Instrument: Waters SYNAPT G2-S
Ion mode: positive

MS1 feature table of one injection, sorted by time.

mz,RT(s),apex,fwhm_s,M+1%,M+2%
496.339,484,3.4e3,4,-,-
374.341,484,7.7e2,6,-,-
282.279,484,6.6e2,10,-,-
810.421,484,4.4e2,8,-,-
479.263,484,4.1e2,6,-,-
311.127,484,3.9e2,11,-,-
335.219,486,1.8e3,9,23,-
296.295,486,1.4e3,4,-,-
105.034,486,1.1e3,8,-,-
555.295,486,9.1e2,8,-,-
357.170,486,8.7e2,11,29,-
489.285,486,7.1e2,6,-,-
397.162,486,5.4e2,27,-,-
381.110,487,2.9e3,6,-,-
212.237,487,1.6e3,5,-,-
163.076,487,1.3e3,6,-,-
631.392,487,9.0e2,5,-,-
119.086,487,8.5e2,5,-,-
313.274,487,7.2e2,8,-,-
351.194,487,6.3e2,11,-,-
810.430,487,3.6e2,12,80,-
608.404,488,2.5e3,4,-,-
587.365,488,1.1e3,4,73,-
556.276,488,9.9e2,3,-,-
609.379,488,6.6e2,5,-,-
602.433,488,5.4e2,14,-,-
269.209,489,1.6e3,4,-,-
496.359,489,1.2e3,8,-,-
565.352,489,8.4e2,4,105,-
543.338,489,8.2e2,4,-,-
528.412,489,7.1e2,5,-,-
445.252,489,3.7e2,5,-,-
550.342,489,3.6e2,14,-,-
437.207,490,5.4e3,3,-,-
299.162,490,4.7e3,3,-,-
429.283,490,2.8e3,5,18,-
820.562,490,1.4e3,7,46,11
313.235,490,9.2e2,3,-,-
521.326,490,8.8e2,4,-,-
379.305,490,8.2e2,4,-,-
440.360,490,8.0e2,3,-,-
864.588,490,6.7e2,6,36,-
484.385,490,5.3e2,5,-,-
753.446,490,3.6e2,9,-,-
688.484,491,8.1e3,8,39,8
505.184,491,6.9e3,3,-,-
732.510,491,5.7e3,7,36,9
395.206,491,5.3e3,3,-,-
776.536,491,3.1e3,6,40,14
451.326,491,1.9e3,7,25,-
467.229,491,1.3e3,3,-,-
671.458,491,1.0e3,6,27,-
225.112,491,9.5e2,3,-,-
753.436,491,7.0e2,8,33,-
468.350,491,4.2e2,7,39,-
666.392,491,3.9e2,9,-,-
227.201,492,5.6e3,8,23,-
489.282,492,3.3e3,4,30,-
314.342,492,3.0e3,3,-,-
627.431,492,1.5e3,8,32,-
709.412,492,1.1e3,8,40,-
361.236,492,8.0e2,3,-,-
445.260,492,6.5e2,14,-,-
345.264,492,4.3e2,5,-,-
533.309,493,5.9e3,4,29,14
539.379,493,5.5e3,7,31,7
512.379,493,4.4e3,8,28,-
583.405,493,3.0e3,7,34,9
621.360,493,2.5e3,6,31,19
649.415,493,1.4e3,7,-,-
277.216,493,9.4e2,3,-,-
962.414,493,6.7e2,4,-,-
693.438,493,5.3e2,5,43,-
561.360,494,8.0e3,4,28,5
577.335,494,4.9e3,6,28,-
605.387,494,3.1e3,6,20,-
665.387,494,1.6e3,6,35,16
817.401,494,5.1e2,19,-,-
256.301,494,4.8e2,4,-,-
283.264,495,2.4e3,5,-,-
813.445,495,1.4e3,19,22,-
817.393,495,5.3e2,15,-,-
439.356,495,4.5e2,14,-,-
400.339,495,4.3e2,8,-,-
301.141,497,5.5e3,4,-,-
286.311,497,1.9e3,5,18,-
270.316,497,4.0e2,9,-,-
341.318,498,7.1e2,3,-,-
574.297,498,4.6e2,3,-,-
263.237,498,4.2e2,11,-,-
812.442,499,2.7e3,25,-,-
544.338,499,1.0e3,5,-,-
320.256,499,8.4e2,4,-,-
337.272,499,4.1e2,17,-,-
372.348,500,4.0e3,6,-,-
504.344,502,1.1e3,5,-,-
279.232,502,5.2e2,5,-,-
319.223,502,4.8e2,11,-,-
550.347,502,3.9e2,13,-,-
304.300,503,9.9e2,11,-,-
378.262,503,9.4e2,5,-,-
457.363,503,6.7e2,6,-,-
428.373,504,1.7e3,7,-,-
133.064,504,3.8e2,8,-,-
349.236,504,3.6e2,13,-,-
614.447,505,2.7e3,3,-,-
658.475,505,1.1e3,3,-,-
582.377,506,5.5e3,3,-,-
570.421,506,3.2e3,5,-,-
227.201,507,5.2e3,5,13,-
482.368,507,2.6e3,3,-,-
512.415,507,6.2e2,12,-,-
465.343,507,5.7e2,5,-,-
313.275,507,5.2e2,12,-,-
506.356,507,5.0e2,7,-,-
327.078,507,3.9e2,7,-,-
415.246,507,3.7e2,5,-,-
508.376,508,2.4e3,4,-,-
283.225,508,2.2e3,3,-,-
228.232,508,2.2e3,4,-,-
416.373,508,1.5e3,6,21,-
498.400,508,5.7e2,5,-,-
597.083,509,4.1e3,3,-,-
575.102,509,2.9e3,6,-,-
592.128,509,2.7e3,4,-,-
722.503,509,9.5e2,4,-,-
327.251,509,7.4e2,6,-,-
468.389,509,5.4e2,10,-,-
730.493,509,4.9e2,6,-,-
343.223,509,4.9e2,7,-,-
358.368,510,3.2e3,4,-,-
634.452,510,1.6e3,5,30,-
678.479,510,1.1e3,4,38,-
686.467,510,6.5e2,5,27,-
240.268,510,5.9e2,8,-,-
590.426,511,2.9e3,4,28,-
313.214,511,2.0e3,5,23,-
642.442,511,7.6e2,6,-,-
329.188,511,5.7e2,4,-,-
546.400,512,3.8e3,4,26,-
331.225,512,3.5e3,5,25,-
502.373,512,2.9e3,4,-,-
441.321,512,9.4e2,6,-,-
271.154,512,7.1e2,3,-,-
369.383,512,6.9e2,5,-,-
419.277,512,6.1e2,6,-,-
485.344,512,5.9e2,5,-,-
291.231,512,5.4e2,6,-,-
314.341,512,5.1e2,5,-,-
529.371,512,4.5e2,6,-,-
375.250,513,1.7e3,4,22,-
458.347,513,1.6e3,7,28,-
397.295,513,1.4e3,4,-,-
614.483,513,1.2e3,5,-,-
391.225,513,9.0e2,4,-,-
347.198,513,5.3e2,4,-,-
227.128,513,5.0e2,5,-,-
479.275,513,4.1e2,7,-,-
566.382,514,7.5e3,6,31,-
588.361,514,4.7e2,6,-,-
350.267,515,1.5e3,7,-,-
282.280,515,8.1e2,8,-,-
366.240,515,5.5e2,7,-,-
173.079,515,3.8e2,59,-,-
688.488,516,9.2e2,9,-,-
309.204,516,9.1e2,6,-,-
363.251,518,2.0e3,6,-,-
268.300,518,1.9e3,4,-,-
379.224,518,1.1e3,5,-,-
372.347,518,5.4e2,6,-,-
551.345,518,5.4e2,6,-,-
395.208,518,5.1e2,14,-,-
355.331,518,3.9e2,7,-,-
337.275,518,3.6e2,12,-,-
350.265,519,1.2e3,7,-,-
399.215,519,5.1e2,5,-,-
297.240,520,2.7e3,5,-,-
592.398,520,9.6e2,4,-,-
315.229,520,4.7e2,7,-,-
428.377,520,4.3e2,14,-,-
311.294,521,2.1e3,4,19,-
776.574,521,1.4e3,4,-,-
820.500,521,6.2e2,4,-,-
179.063,521,4.1e2,10,-,-
732.546,522,2.2e3,3,-,-
228.232,522,7.2e2,5,-,-
527.432,522,5.6e2,11,-,-
489.291,522,4.2e2,14,-,-
688.521,523,3.2e3,6,42,-
438.378,523,1.0e3,15,-,-
368.259,523,7.1e2,6,-,-
399.213,523,6.5e2,10,-,-
600.469,524,6.0e3,3,-,-
644.493,524,4.3e3,4,36,-
369.347,524,1.2e3,5,-,-
312.363,525,7.3e3,5,22,-
428.373,525,1.3e3,4,-,-
305.246,525,8.5e2,24,-,-
606.412,525,7.9e2,5,-,-
615.482,525,6.0e2,19,-,-
577.370,525,5.8e2,7,-,-
662.445,525,5.2e2,3,-,-
490.211,525,4.1e2,6,-,-
242.248,525,3.9e2,6,-,-
524.370,526,6.8e3,3,31,-
451.363,526,6.0e3,3,23,-
400.379,526,3.6e3,4,37,-
495.388,526,2.4e3,4,29,-
672.522,526,9.9e2,6,64,-
473.344,526,7.9e2,7,-,-
517.371,526,4.8e2,7,-,-
283.175,526,4.3e2,6,-,-
847.408,526,4.1e2,6,-,-
618.423,526,4.0e2,3,-,-
834.614,526,3.6e2,13,-,-
503.202,526,3.5e2,10,-,-
341.266,527,7.9e3,4,-,-
424.363,527,7.9e3,4,5,-
319.284,527,4.7e3,4,18,-
385.292,527,3.0e3,4,-,-
151.097,527,2.9e3,4,-,-
357.240,527,2.8e3,5,-,-
429.319,527,2.6e3,4,-,-
133.086,527,1.9e3,4,-,-
195.122,527,1.8e3,4,-,-
401.265,527,1.4e3,5,-,-
445.292,527,1.4e3,5,-,-
737.261,527,1.2e3,5,30,-
380.337,527,1.2e3,6,-,-
177.112,527,9.5e2,4,-,-
489.317,527,9.4e2,4,-,-
313.213,527,8.7e2,4,-,-
239.149,527,6.9e2,4,-,-
378.328,527,6.3e2,8,-,-
574.396,527,5.0e2,6,-,-
547.230,528,4.7e2,10,-,-
533.346,528,4.3e2,13,-,-
600.472,529,1.3e3,6,-,-
823.310,529,5.2e2,9,-,-
374.304,529,4.8e2,6,-,-
150.113,530,4.0e2,11,-,-
591.257,530,3.8e2,12,-,-
537.353,530,3.8e2,7,-,-
367.245,531,1.0e3,6,-,-
842.585,531,7.3e2,7,-,-
669.502,531,7.2e2,8,43,-
489.285,531,6.6e2,21,-,-
621.367,531,3.9e2,10,-,-
383.363,532,9.5e2,7,-,-
798.554,532,7.6e2,4,-,-
571.466,532,7.3e2,6,-,-
327.253,532,5.4e2,8,-,-
339.158,532,4.8e2,20,-,-
551.632,534,7.1e3,28,-,-
427.246,534,1.8e3,5,-,-
754.533,534,1.1e3,5,53,-
443.219,534,9.8e2,5,-,-
710.505,535,9.3e2,5,-,-
577.335,535,6.0e2,21,-,-
730.566,536,1.4e3,7,41,-
327.230,536,1.3e3,6,-,-
812.574,536,6.2e2,7,33,-
834.616,537,1.4e3,3,-,-
768.546,537,9.7e2,8,56,-
291.140,537,3.7e2,25,-,-
552.634,538,1.4e3,27,-,-
790.588,538,1.3e3,5,46,-
680.495,538,1.3e3,11,39,-
724.519,538,1.2e3,7,36,-
636.469,538,1.0e3,4,40,-
613.371,538,5.7e2,8,-,-
393.243,538,5.5e2,5,-,-
791.585,538,5.4e2,10,-,-
550.425,538,4.8e2,8,-,-
642.479,538,4.3e2,18,-,-
401.232,538,4.1e2,7,-,-
311.256,539,7.4e3,7,19,-
702.535,539,2.7e3,4,58,15
570.596,539,1.6e3,11,41,-
746.560,539,1.6e3,6,52,-
636.466,539,1.0e3,10,40,-
597.396,539,7.0e2,7,-,-
571.597,539,6.1e2,12,-,-
510.398,539,6.0e2,16,-,-
592.442,539,5.9e2,6,-,-
583.401,539,4.5e2,10,-,-
307.262,539,4.3e2,8,-,-
658.509,540,4.4e3,4,40,-
427.244,540,1.2e3,8,-,-
443.219,540,9.8e2,4,-,-
909.698,540,6.4e2,26,-,-
578.437,540,5.2e2,4,-,-
614.483,541,5.4e3,5,26,-
256.263,541,4.1e3,3,-,-
591.216,541,7.5e2,13,-,-
583.404,541,6.2e2,37,-,-
689.483,541,5.9e2,5,-,-
393.297,541,4.2e2,39,-,-
730.530,541,4.2e2,15,-,-
457.270,541,3.9e2,26,-,-
592.126,541,3.8e2,16,-,-
598.454,541,3.7e2,6,-,-
526.431,542,7.4e3,4,33,-
570.457,542,4.2e3,4,38,-
509.404,542,8.7e2,4,-,-
733.519,542,4.7e2,14,55,-
809.615,542,3.8e2,34,133,-
482.405,543,7.7e3,4,28,-
377.325,543,7.7e3,3,23,-
421.352,543,6.9e3,4,21,-
438.378,543,4.5e3,4,23,-
337.234,543,3.2e3,5,-,-
465.378,543,2.2e3,4,-,-
333.300,543,2.0e3,3,-,-
459.310,543,1.1e3,9,-,-
371.256,543,1.0e3,4,-,-
171.138,543,9.9e2,5,-,-
443.333,543,9.5e2,7,-,-
399.308,543,8.9e2,4,-,-
415.282,543,8.0e2,8,-,-
365.136,543,6.8e2,38,-,-
533.311,543,6.7e2,25,-,-
503.333,543,6.2e2,7,-,-
337.104,543,5.4e2,12,-,-
561.361,543,4.1e2,36,-,-
490.211,543,3.8e2,21,-,-
452.363,543,3.8e2,7,-,-
391.284,543,3.7e2,6,-,-
355.283,544,2.2e3,5,19,-
151.097,544,1.6e3,5,-,-
437.286,544,8.1e2,15,-,-
691.500,544,4.1e2,18,-,-
270.279,545,7.5e3,3,-,-
788.608,545,1.6e3,5,49,-
838.660,545,1.1e3,18,-,-
702.541,545,5.9e2,9,-,-
457.291,545,4.5e2,25,-,-
554.427,545,3.8e2,13,-,-
429.262,546,1.1e3,5,-,-
282.279,546,1.0e3,6,-,-
952.729,546,9.4e2,12,57,-
445.235,546,6.0e2,3,-,-
424.363,546,5.1e2,17,-,-
484.255,546,4.8e2,14,-,-
569.381,546,4.2e2,9,-,-
313.186,546,3.8e2,114,-,-
308.206,546,3.8e2,15,-,-
351.255,546,3.7e2,29,-,-
325.212,547,1.5e3,6,-,-
544.456,547,1.1e3,5,34,-
395.206,547,9.3e2,29,29,-
327.254,547,8.4e2,7,-,-
535.249,547,7.7e2,6,-,-
425.410,547,7.5e2,11,-,-
818.358,547,6.7e2,6,-,-
839.288,547,5.8e2,27,-,-
793.594,547,5.3e2,33,-,-
488.395,547,4.4e2,12,-,-
614.475,547,4.3e2,10,-,-
792.708,547,3.7e2,8,-,-
908.702,549,1.7e3,30,68,28
732.515,549,1.2e3,10,-,-
591.217,549,9.2e2,14,42,-
451.304,549,7.0e2,7,-,-
882.684,549,6.1e2,31,51,-
550.416,549,6.0e2,20,-,-
399.251,549,5.6e2,8,-,-
839.664,549,5.4e2,21,-,-
308.209,549,5.1e2,38,-,-
194.118,549,4.3e2,10,-,-
397.379,550,1.8e3,5,-,-
489.209,550,1.3e3,20,-,-
171.149,550,9.0e2,97,-,-
638.389,550,8.7e2,8,-,-
882.696,550,5.6e2,14,56,-
761.605,550,4.8e2,14,-,-
866.693,550,4.7e2,11,-,-
463.302,550,4.3e2,8,-,-
607.462,550,4.0e2,9,-,-
325.272,551,3.4e3,6,21,-
279.093,551,2.5e3,266,-,-
340.394,551,2.4e3,6,24,-
364.283,551,1.1e3,7,-,-
350.254,551,8.1e2,50,-,-
823.315,551,5.9e2,21,-,-
718.564,551,5.0e2,18,-,-
575.242,551,4.8e2,13,57,-
173.079,551,4.3e2,62,-,-
187.145,551,4.2e2,29,-,-
703.538,551,3.6e2,6,-,-
848.633,552,1.4e3,6,-,-
876.627,552,6.7e2,4,61,-
355.070,552,6.5e2,7,-,-
341.246,552,6.4e2,5,-,-
371.102,552,6.2e2,9,-,-
746.541,552,4.9e2,7,-,-
538.362,552,4.4e2,15,-,-
804.604,553,2.3e3,5,-,-
832.598,553,9.8e2,6,38,-
357.212,553,8.3e2,22,-,-
